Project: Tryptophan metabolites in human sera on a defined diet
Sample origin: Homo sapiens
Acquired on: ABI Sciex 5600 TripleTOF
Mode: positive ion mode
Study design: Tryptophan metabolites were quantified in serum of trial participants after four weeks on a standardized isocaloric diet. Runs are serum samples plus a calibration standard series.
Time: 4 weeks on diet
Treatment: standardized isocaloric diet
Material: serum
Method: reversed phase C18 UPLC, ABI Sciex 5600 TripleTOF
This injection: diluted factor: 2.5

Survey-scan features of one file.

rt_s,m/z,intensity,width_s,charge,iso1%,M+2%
757,179.124,1.9e2,41,-,-,-
757,69.049,1.9e2,69,-,-,-
757,91.061,1.6e2,16,-,-,-
757,118.132,1.5e2,16,-,-,-
757,379.789,1.4e2,25,-,-,-
757,315.198,1.4e2,16,-,-,-
757,269.276,1.2e2,30,-,-,-
757,123.091,1.2e2,18,-,-,-
757,229.221,1.1e2,23,-,-,-
757,273.195,1.1e2,21,-,-,-
757,207.122,1.1e2,16,-,-,-
757,188.073,8.3e1,18,-,-,-
759,254.239,8.2e2,9,-,-,-
759,481.300,6.7e2,9,-,-,-
759,337.205,6.4e2,12,-,-,-
759,370.298,6.3e2,14,2,43,-
759,455.315,6.0e2,18,-,-,-
759,124.975,5.8e2,12,-,-,-
759,398.808,4.9e2,23,-,-,-
759,118.097,4.5e2,14,-,-,-
759,98.969,4.4e2,11,-,-,-
759,448.315,4.4e2,21,-,-,-
759,223.193,3.9e2,18,-,-,-
759,173.096,3.9e2,9,-,-,-
759,261.168,3.8e2,16,-,-,-
759,328.285,3.6e2,16,-,-,-
759,279.224,3.5e2,16,-,-,-
759,365.237,3.3e2,14,-,-,-
759,237.210,3.2e2,14,-,-,-
759,209.174,3.2e2,14,-,-,-
759,150.142,3.0e2,18,-,-,-
759,412.320,2.8e2,9,-,-,-
759,333.242,2.5e2,28,-,-,-
759,97.961,2.4e2,11,-,-,-
759,409.804,1.9e2,16,-,-,-
759,251.263,1.8e2,21,-,-,-
759,410.806,1.8e2,14,-,-,-
759,234.117,1.6e2,55,-,-,-
759,221.140,1.3e2,23,-,-,-
759,84.966,1.3e2,23,-,-,-
